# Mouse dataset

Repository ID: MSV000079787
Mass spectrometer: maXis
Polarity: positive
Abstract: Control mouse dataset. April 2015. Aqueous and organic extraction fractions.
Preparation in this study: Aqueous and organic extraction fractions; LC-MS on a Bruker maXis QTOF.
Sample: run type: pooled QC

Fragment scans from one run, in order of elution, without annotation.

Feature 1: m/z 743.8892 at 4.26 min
strong (>30%): 216.097 329.181 188.102 243.106 181.096 688.336 171.076 171.113 658.373 233.146 215.143 678.340 426.230 129.101 527.280 330.171 199.100 514.252

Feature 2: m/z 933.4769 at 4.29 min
strong (>30%): 933.477
medium (5-30%): 245.097 358.179
weak (<5%): 284.120 915.464 242.115 455.217 138.054 791.391 449.213 485.236 359.166 474.240 258.109 924.145 701.267 199.106 332.168

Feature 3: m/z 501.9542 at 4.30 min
strong (>30%): 255.064
medium (5-30%): 199.107 227.102 136.075 185.163 256.069 215.136 197.127 487.332 213.160 249.161 340.187 181.096 171.112 328.149 228.104 357.223 229.126

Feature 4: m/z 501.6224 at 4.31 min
strong (>30%): 255.065
medium (5-30%): 136.076 227.101 199.107 256.067 185.164 215.139 487.333 253.165 340.184 129.102 120.079 197.127
weak (<5%): 249.160 171.113 328.148 270.190 357.228

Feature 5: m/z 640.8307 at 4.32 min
strong (>30%): 207.064 157.133 331.080 302.148 129.100 175.037 136.074 120.079 493.721 183.146 185.127 229.101 376.165 429.687 303.152 201.106 243.119 494.225

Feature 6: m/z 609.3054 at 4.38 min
strong (>30%): 180.102 156.077 120.079 110.071 177.101 301.067 129.100 205.098 177.056 235.104 201.087 186.124 262.118 201.127 136.074 496.268 304.179
medium (5-30%): 215.142

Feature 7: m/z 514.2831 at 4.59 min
strong (>30%): 213.086 271.060 201.123 129.102 301.188 185.091 143.081 173.129 441.204
medium (5-30%): 191.085 244.168 344.148 229.120 442.184 183.109 156.098 245.167 141.100

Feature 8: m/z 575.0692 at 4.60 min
strong (>30%): 177.055 471.067
medium (5-30%): 536.233 309.008 162.055 129.101 327.016 271.060 350.152 120.079 212.101 217.133 184.074 215.146 299.172 324.170 363.023 156.073

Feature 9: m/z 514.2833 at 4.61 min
strong (>30%): 201.123 213.086 129.101 271.060 185.091 143.081 301.185 441.198
medium (5-30%): 173.128 229.120 244.166 191.084 110.072 155.081 104.053 429.274 120.079 430.279

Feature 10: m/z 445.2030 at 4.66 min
strong (>30%): 445.203 333.078 269.078 129.102
medium (5-30%): 136.074 271.058 240.131 334.090 108.077 137.085 241.085 175.091 119.051 285.077 173.130 184.069 361.002 187.107

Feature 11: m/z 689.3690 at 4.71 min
strong (>30%): 129.102 155.084 104.052 209.141 120.081 237.133 171.073 207.115 235.111 201.123 223.161 244.163 110.071 213.121 501.282 200.137
medium (5-30%): 569.260 159.089

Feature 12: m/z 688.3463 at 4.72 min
strong (>30%): 237.136 129.102 244.164 207.115 159.088 120.081 185.126 201.125 557.301 240.136 110.072 143.128 177.054 358.149 166.061 227.103
medium (5-30%): 327.158 186.082

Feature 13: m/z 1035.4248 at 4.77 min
strong (>30%): 572.217 388.098 643.256 501.182 1035.419 756.338 231.062 573.214 473.185 502.184
medium (5-30%): 644.260 389.103 855.395 273.071 1001.360 757.347 483.165 360.096

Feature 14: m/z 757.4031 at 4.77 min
strong (>30%): 346.105 289.083 479.281 478.784 757.401 459.190 326.170 129.100 431.194 460.185 558.258 496.275
medium (5-30%): 197.121 120.079 348.108 290.089 136.074 244.161

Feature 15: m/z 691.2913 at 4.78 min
strong (>30%): 273.072 388.102 158.044 185.126 203.067 501.186 256.164 129.101 104.053 126.057 226.116 155.079
medium (5-30%): 130.052 171.113 201.121 120.078 689.362 426.140

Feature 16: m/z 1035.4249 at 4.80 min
strong (>30%): 501.183 572.215 643.253 388.097 473.189 273.072 1035.421
medium (5-30%): 256.166 426.149 231.059 573.222 389.097 644.258 502.183 756.328 855.406 187.103 158.046

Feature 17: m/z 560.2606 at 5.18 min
strong (>30%): 560.261 558.248
medium (5-30%): 522.229 129.099 227.065 505.232 512.244 223.994 126.022 534.198 314.140 153.141 506.234 504.212 452.197 159.119 518.197 542.269

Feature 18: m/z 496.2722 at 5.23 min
strong (>30%): 184.071 126.022 353.247 335.235
medium (5-30%): 337.254 462.264 460.255 461.255 145.102 189.122 336.244 185.131 201.132 187.147 253.192 319.240 163.109 243.132

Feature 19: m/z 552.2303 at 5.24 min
strong (>30%): 552.231
medium (5-30%): 536.231 534.223 516.210 518.221 535.223 343.161 537.255 500.233 148.003 129.100 227.103
weak (<5%): 243.114 441.178 411.247 303.173 550.257 536.299

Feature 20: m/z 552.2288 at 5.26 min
strong (>30%): 552.228
medium (5-30%): 536.239 534.220 518.225 535.221 516.214 148.001 129.103 500.211 538.247 137.058 537.239 212.106 536.309 434.347 427.219
weak (<5%): 159.090 110.068

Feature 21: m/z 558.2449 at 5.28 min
strong (>30%): 558.246 522.216 556.246
medium (5-30%): 120.080 555.235 271.056 520.213 159.093 353.250 504.213 157.102 129.102 538.214 536.198 540.236 552.229 432.206 505.218

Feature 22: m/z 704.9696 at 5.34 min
strong (>30%): 129.101 260.106 187.144 136.075 186.124 149.073 104.052
medium (5-30%): 669.400 668.914 215.138 175.118 401.169 242.150 181.095 214.155 110.071 120.079 240.134

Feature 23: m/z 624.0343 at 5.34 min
strong (>30%): 622.028
medium (5-30%): 540.005 477.988
weak (<5%): 558.015 415.974 624.031 393.969 475.992 455.986

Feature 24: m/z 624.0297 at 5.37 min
strong (>30%): 622.029
medium (5-30%): 540.006 477.988
weak (<5%): 558.014 475.992 393.970 624.032 455.987 415.971 541.008 331.952

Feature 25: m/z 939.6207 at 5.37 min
strong (>30%): 129.100 260.107 187.146 215.139 669.404 733.436 183.108 891.100 243.139 201.120 185.092 329.149 373.188 261.157 756.876 233.165 300.115 496.278

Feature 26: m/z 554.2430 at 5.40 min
strong (>30%): 554.242 552.230 536.241
medium (5-30%): 518.215 534.215 427.292 535.232 185.092 120.080 229.148 526.749 504.198 285.132 386.199 537.232 244.089 178.064 342.041

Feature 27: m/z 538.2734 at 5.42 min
strong (>30%): 148.004 411.258 538.275 503.258 413.265 502.258
medium (5-30%): 520.259 355.187 149.005 518.251 412.256 536.254 265.162 509.203 359.225 499.308 400.177 505.260

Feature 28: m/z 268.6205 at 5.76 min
strong (>30%): 215.070 153.018 169.067 145.108 119.049 243.067 146.949 155.050 116.018
medium (5-30%): 165.012 150.903 195.068 236.182 155.105 157.096 124.083 235.118 148.083

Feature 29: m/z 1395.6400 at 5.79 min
strong (>30%): 289.089 229.069
medium (5-30%): 169.048 439.355 457.368 290.093 127.037 187.062 141.017 103.038 230.072 554.248 462.261 421.344 159.028
weak (<5%): 163.058 337.251 440.361

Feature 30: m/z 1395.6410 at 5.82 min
strong (>30%): 289.090 229.071 169.050
medium (5-30%): 290.094 439.354 127.037 457.361 187.061 462.264 615.385 440.358 103.035 211.062 421.338 230.072 291.110 555.236 458.377

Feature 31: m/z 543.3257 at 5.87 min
strong (>30%): 543.329 541.306
medium (5-30%): 536.225 148.002 143.090 415.270 180.109 321.246 156.029 279.135 516.160 184.075 337.238 339.099 340.210 93.067 399.428 498.206

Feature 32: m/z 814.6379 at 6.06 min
strong (>30%): 173.128 129.101 260.105
medium (5-30%): 187.147 795.436 219.080 150.063 462.262 753.428 136.076 201.120 213.165 259.140 110.068 159.075 243.139 501.204 120.081

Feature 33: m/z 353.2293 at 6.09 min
strong (>30%): 353.228 287.117
medium (5-30%): 159.114 351.215 145.102 213.163 147.110 157.098 143.083 178.050 263.098 209.079 256.112 270.121 294.117 106.069 305.105 309.187

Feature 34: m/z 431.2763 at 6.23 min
strong (>30%): 431.275
medium (5-30%): 159.117 135.115 355.311 411.227 367.179 60.951 183.051 112.995 373.259 145.097 178.090 221.157 114.069 348.319 148.119 126.064 193.116

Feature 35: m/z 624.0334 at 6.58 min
strong (>30%): 622.029
medium (5-30%): 540.006
weak (<5%): 558.014 477.989 393.969 624.029 455.983 541.007 415.969 475.991

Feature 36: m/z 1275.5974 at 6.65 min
strong (>30%): 169.048 331.101
medium (5-30%): 271.081 439.354 170.053 109.026 354.180 141.015 120.079 332.103 457.364 421.345 198.121 226.118 191.125 375.202 465.200 264.130

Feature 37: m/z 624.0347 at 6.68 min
strong (>30%): 622.030
medium (5-30%): 540.005
weak (<5%): 558.016 477.989 393.970 413.975 475.992 455.984 624.032 351.959 541.003

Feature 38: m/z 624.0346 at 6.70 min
strong (>30%): 622.028
medium (5-30%): 540.005
weak (<5%): 477.988 558.014 393.970 475.993 624.034 455.985 413.977

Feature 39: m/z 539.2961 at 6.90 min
strong (>30%): 539.296
medium (5-30%): 347.065 496.310 486.309 465.243 135.119 337.251 495.311 497.295 184.072 447.236 227.140 219.161 232.978 460.226 105.107 520.247 124.996

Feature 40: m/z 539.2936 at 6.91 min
strong (>30%): 539.297 465.246
medium (5-30%): 500.236 481.088 184.074 280.063 495.299 520.263 447.247 119.077 484.254 129.101 162.111 161.131 355.272 185.087 120.083 483.240

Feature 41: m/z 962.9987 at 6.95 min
strong (>30%): 507.137 423.359 500.243 147.064 129.057 733.312 129.102 441.374 660.284 491.237 120.079 136.074 500.745 735.418 889.956 189.163 508.136 110.070

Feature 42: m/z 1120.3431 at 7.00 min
strong (>30%): 244.094 357.141 120.080 229.082 470.225 227.103 216.098 129.100 246.108 133.061 581.287 235.106
medium (5-30%): 358.172 136.074 199.107 231.096 358.139 571.271

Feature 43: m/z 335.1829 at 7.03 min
strong (>30%): 180.101
medium (5-30%): 222.043 204.032 329.113 335.186 223.051 330.109 310.167 124.076 231.144 249.124 160.040 240.053 138.090 242.068 121.091 173.133 213.174

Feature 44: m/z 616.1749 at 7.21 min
strong (>30%): 616.176 557.163
medium (5-30%): 558.172 202.086 487.272 147.118 523.269 161.134 149.095 527.291 325.152 614.177 443.776 528.286 523.300 314.145 492.258 383.030

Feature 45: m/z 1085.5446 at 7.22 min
strong (>30%): 423.363 424.361 217.193 599.403
medium (5-30%): 159.088 616.179 141.015 940.299 145.047 244.093 365.322 102.055 581.373 129.102 127.038 898.040 163.058 997.824

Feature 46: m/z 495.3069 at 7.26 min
strong (>30%): 495.306
medium (5-30%): 240.048 131.085 411.226 305.019 448.257 419.136 98.986 391.151 428.090 454.065 192.937 274.925 122.032 149.094 351.178 486.754 162.019

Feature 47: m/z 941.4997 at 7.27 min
strong (>30%): 439.359 423.364 441.370 421.337 141.020 120.083 110.070 422.336 129.050
medium (5-30%): 149.138 692.357 215.187 219.173 591.339 226.112 129.101 301.139 303.135

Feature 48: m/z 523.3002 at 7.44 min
strong (>30%): 523.301
medium (5-30%): 201.164 521.297 435.247 148.005 486.255 430.218 397.276 159.120 279.039 213.161 66.090 145.099 311.108 209.099 372.178 361.180 148.119

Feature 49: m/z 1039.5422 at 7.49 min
strong (>30%): 423.360 424.368 217.194
medium (5-30%): 405.345 159.126 127.036 227.062 129.102 145.048 190.171 198.043 157.137 568.407 200.141 330.160 441.366 541.300 203.181

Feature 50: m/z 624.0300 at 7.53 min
strong (>30%): 622.029
medium (5-30%): 540.005 558.017 477.988
weak (<5%): 455.988 624.030 475.992 393.969 541.010 331.954

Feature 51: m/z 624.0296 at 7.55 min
strong (>30%): 622.029
medium (5-30%): 540.005 477.990 558.020
weak (<5%): 393.972 541.004 475.994 455.988 413.975 624.030

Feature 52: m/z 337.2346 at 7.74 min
strong (>30%): 337.235
medium (5-30%): 246.122 256.166 145.106 197.122 227.014 191.180 257.135 283.072 250.137 335.214 93.068 265.161 269.020 283.173 158.021 232.068 156.061

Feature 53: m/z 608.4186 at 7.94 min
strong (>30%): 357.278 431.245 449.257 358.281
medium (5-30%): 413.234 432.249 450.260 467.268 429.230 147.118 447.242 275.201 359.281 339.266 247.169 321.262 161.133 133.100

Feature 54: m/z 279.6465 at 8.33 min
strong (>30%): 184.073 136.932 162.945 124.998 240.100 118.920 210.962
medium (5-30%): 104.106 180.958 181.026 112.990 198.966 166.062 154.941 192.956 130.021 110.976 163.953

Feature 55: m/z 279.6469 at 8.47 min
strong (>30%): 184.073 162.946 136.931 104.106 112.990 118.919 180.957
medium (5-30%): 124.998 154.941 210.966 198.967 131.000 228.976 166.064 192.956 240.100 185.074 240.031

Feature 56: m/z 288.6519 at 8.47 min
strong (>30%): 184.072 136.929 104.105 237.992 256.001 154.938 181.022 196.927 240.102
medium (5-30%): 256.095 199.938 118.919 252.956 140.985 125.000 214.944 162.947 178.914

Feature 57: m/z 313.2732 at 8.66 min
strong (>30%): 184.073 104.104 112.986
medium (5-30%): 162.945 136.930 180.957 131.000 154.940 185.073 124.999 210.967 228.981 296.055 158.039 167.041 236.980 135.924 192.960

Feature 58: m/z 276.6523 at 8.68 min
strong (>30%): 184.073 136.931 180.958
medium (5-30%): 112.989 162.946 237.991 104.105 198.968 172.952 187.936 224.104 122.913 118.919 215.957 131.001 196.931 154.943 222.021

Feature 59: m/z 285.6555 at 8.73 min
strong (>30%): 184.072 136.931 112.991 180.958 104.105 192.960 118.917
medium (5-30%): 162.946 154.943 166.060 210.969 226.013 125.000 131.000 163.011 135.921 228.977 224.106

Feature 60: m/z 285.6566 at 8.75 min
strong (>30%): 184.071 136.930 112.989 162.945 104.106 118.919 192.955 180.958
medium (5-30%): 154.941 124.996 172.951 98.978 139.025 222.021 198.970 159.051 166.064 209.048
